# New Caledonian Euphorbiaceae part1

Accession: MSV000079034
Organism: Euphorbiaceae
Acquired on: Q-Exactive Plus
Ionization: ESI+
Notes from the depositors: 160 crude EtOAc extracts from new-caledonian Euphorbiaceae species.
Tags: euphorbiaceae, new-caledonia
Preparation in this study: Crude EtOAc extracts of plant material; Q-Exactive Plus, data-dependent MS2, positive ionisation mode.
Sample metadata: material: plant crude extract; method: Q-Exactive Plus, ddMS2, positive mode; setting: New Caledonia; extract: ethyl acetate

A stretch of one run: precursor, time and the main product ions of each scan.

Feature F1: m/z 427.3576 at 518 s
strong (>30%): 83.0861 69.0706 95.0860 109.1015 81.0704 121.1015
medium (5-30%): 149.1326 135.1169 55.0550 97.1016 107.0857 123.1171 191.1798 147.1169 57.0707 427.3552 203.1797 64.0194 163.1484 161.1327 133.1014 137.1327

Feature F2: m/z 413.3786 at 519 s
strong (>30%): 159.1170 95.0860 81.0704 161.1326 173.1325 147.1167 109.1015 69.0705 395.3675 105.0701 145.1013 133.1013 135.1171 107.0859 121.1014 199.1478 57.0706 213.1636
medium (5-30%): 83.0860 71.0862 149.1328 64.0257

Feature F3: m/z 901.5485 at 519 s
strong (>30%): 545.2192 573.2136
medium (5-30%): 546.2222 529.2246 499.2130 501.2308 527.2086 605.2399 574.2170 517.2236 555.2036
weak (<5%): 500.2228 63.9381 530.2272 69.0706 528.2116 623.2501

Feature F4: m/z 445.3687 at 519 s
strong (>30%): 137.0599 57.0707 83.0862 71.0863 69.0706 151.0756 417.3742 165.0913
medium (5-30%): 97.1017 81.0705 95.0861 109.1018 85.1018 139.0755 175.1119 399.3621 135.0805 193.1224 161.0966 385.3471 189.1271 55.0551

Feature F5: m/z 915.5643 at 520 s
strong (>30%): 577.2443 609.2709 549.2508 637.2657
medium (5-30%): 578.2481 608.2642 475.2129 535.2362 550.2552 638.2742 610.2736 548.2444 476.2172 531.2388 559.2361 69.0705 636.2598
weak (<5%): 591.2562 607.2479 477.2269 587.2280

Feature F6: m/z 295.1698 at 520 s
strong (>30%): 277.1591 295.1700 133.1015 95.0860 69.0706 267.1748 225.1273 81.0707
medium (5-30%): 93.0703 207.1170 67.0549 107.0858 211.1128 64.0660 197.1325 83.0865 109.1017 183.1164 57.0707 119.0857 185.1328 121.1015

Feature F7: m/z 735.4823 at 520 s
strong (>30%): 507.2732 211.0946
medium (5-30%): 319.1678 508.2760 335.1624 279.1749 63.9390

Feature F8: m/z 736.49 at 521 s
strong (>30%): 507.2739 211.0949 508.2775
medium (5-30%): 319.1678 279.1745 335.1627 212.0990 320.1720 509.2824 81.0707 203.1073
weak (<5%): 297.1857 237.1281 107.0863

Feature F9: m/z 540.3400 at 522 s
strong (>30%): 267.1379 268.1413
medium (5-30%): 311.1274 173.0597 239.1428 89.0601 252.1145 212.0828 225.1272 312.1317 249.1273

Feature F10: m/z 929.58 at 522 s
strong (>30%): 591.2604 573.2501 651.2822
medium (5-30%): 601.2450 592.2650 557.2554 633.2706 574.2533 527.2491 650.2703 652.2833 602.2427 545.2571 547.2314 549.2494 548.2451 607.2529 583.2338
weak (<5%): 608.2551 531.2368 518.2284 634.2724

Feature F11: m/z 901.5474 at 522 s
strong (>30%): 545.2187 573.2129
medium (5-30%): 546.2216 499.2130 529.2240 501.2298 527.2084 574.2172 605.2393 555.2036 517.2241 500.2228
weak (<5%): 530.2294 69.0705 528.2121 502.2335

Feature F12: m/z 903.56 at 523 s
strong (>30%): 546.2219 545.2188 547.2285 574.2166
medium (5-30%): 500.2179 530.2253 502.2340 573.2122 501.2289 528.2119 529.2200 575.2206 503.2437 499.2125 565.2433 607.2515 518.2285 527.2090 606.2420 69.0706 519.2359 548.2363

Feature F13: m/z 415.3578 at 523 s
strong (>30%): 109.1015 95.0860
medium (5-30%): 121.1014 81.0705 107.0860 69.0705 123.1170 163.1478 151.0755 135.1169 149.1328 93.0705 111.1172 177.1638 191.1792 83.0861 137.1326 67.0550 205.1954 161.1324 97.1015 133.1014

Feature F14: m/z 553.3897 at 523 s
strong (>30%): 225.1274
medium (5-30%): 281.1536 226.1308 279.1381

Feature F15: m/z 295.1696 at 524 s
strong (>30%): 277.1580 295.1689 267.1736 133.1010 63.8836
medium (5-30%): 262.1353 225.1264 207.1163 188.1190 95.0859 107.0856 211.1107 83.0861 185.1315 69.0704 67.0547 81.0703 105.0698 249.1637 109.1012 121.1013 119.0856

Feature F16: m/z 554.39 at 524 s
strong (>30%): 225.1275
medium (5-30%): 226.1308 281.1536 279.1378 282.1579

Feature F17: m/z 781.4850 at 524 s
strong (>30%): 337.1409 319.1306
medium (5-30%): 211.0941 507.2347 297.1485 338.1444 524.2713 320.1339 269.1541 523.2693 336.1641
weak (<5%): 335.1616 95.0857

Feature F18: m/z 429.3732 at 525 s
strong (>30%): 81.0703 429.3724 95.0858 175.1115 69.0704 411.3618 109.1014 57.0706 71.0861 159.1167 107.0858 97.1015 83.0859 85.1017 393.3517
medium (5-30%): 157.1012 123.1171 135.1165 147.1165 145.1012 121.1013 93.0702

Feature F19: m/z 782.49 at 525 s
strong (>30%): 337.1420 319.1316 338.1454
medium (5-30%): 320.1348 211.0947 507.2379 297.1488 81.0705 508.2417 269.1546
weak (<5%): 95.0863 121.1017 199.1121 93.0704

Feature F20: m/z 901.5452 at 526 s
strong (>30%): 545.2181 573.2123
medium (5-30%): 546.2212 529.2235 499.2127 527.2078 501.2290 517.2227 605.2389 623.2463 574.2170 63.9874 555.2007
weak (<5%): 69.0705 528.2130 530.2271

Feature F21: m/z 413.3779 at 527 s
strong (>30%): 95.0858 109.1013 81.0703 123.1168 137.1324 163.1478 149.1322 69.0704 175.1482 121.1013 107.0856 217.1951 135.1169
medium (5-30%): 231.2101 395.3664 161.1324 83.0858 133.1010 189.1634 177.1632 97.1014 147.1169

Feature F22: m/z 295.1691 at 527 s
strong (>30%): 277.1599 295.1704 133.1020 267.1755 69.0709 67.0552 57.0708 95.0864 207.1179 188.1198 107.0867 93.0708
medium (5-30%): 225.1286 262.1357 81.0709 79.0551 105.0707 183.1179 121.1020 185.1336 109.1019 211.1128

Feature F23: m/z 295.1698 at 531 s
strong (>30%): 277.1584 295.1689 267.1742 207.1169 81.0703 133.1011 225.1274 197.1326 188.1195 262.1353 67.0548 185.1326 107.0858 183.1169 69.0704 95.0858 57.0705 211.1117 55.0549 93.0702 79.0547 85.1016

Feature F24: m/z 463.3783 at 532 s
strong (>30%): 177.0910 139.0753 69.0705 57.0706 83.0860 445.3668
medium (5-30%): 71.0861 97.1015 179.0703 137.0596 165.0546 81.0704 403.3574 111.1172 167.0703 85.1017 95.0858 151.0754 55.0550 417.3741 64.0696 399.3628

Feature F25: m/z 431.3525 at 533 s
strong (>30%): 167.0704 57.0706 165.0910
medium (5-30%): 71.0862 69.0705 151.0755 83.0861 95.0859 85.1018 81.0704 97.1015 109.1017 165.0544 207.1024 193.0857 179.0708 177.0911 55.0549 311.2953 168.0738 159.1169 189.0913

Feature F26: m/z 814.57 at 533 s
strong (>30%): 535.2705 536.2740
medium (5-30%): 534.2629 507.2776 461.2342 537.2759 462.2375
weak (<5%): 447.2171

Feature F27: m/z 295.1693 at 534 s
strong (>30%): 277.1585 295.1695 133.1012 93.0702 81.0704 69.0706 95.0857 57.0705 67.0547 109.1013
medium (5-30%): 71.0859 79.0545 83.0860 107.0857 249.1628 121.1012 254.2837 85.1016 207.1166 197.1324 113.0957 151.1118

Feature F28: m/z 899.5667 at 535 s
strong (>30%): 561.2498 621.2707
medium (5-30%): 562.2531 622.2740 593.2758 592.2731 533.2599
weak (<5%): 460.2250 101.0712 532.2436

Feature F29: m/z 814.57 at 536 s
strong (>30%): 535.2703 536.2737
medium (5-30%): 534.2631 461.2344 507.2781 462.2377 537.2770
weak (<5%): 447.2171 508.2799

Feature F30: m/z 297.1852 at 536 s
strong (>30%): 133.1014 135.0803 119.0856 121.1013 107.0860 63.9666 297.1848 227.1427 209.1327 105.0704 69.0705 135.1168 57.0707 95.0858
medium (5-30%): 93.0704 145.1009 81.0705 117.0700 279.1755 195.1175 161.0955 228.1512
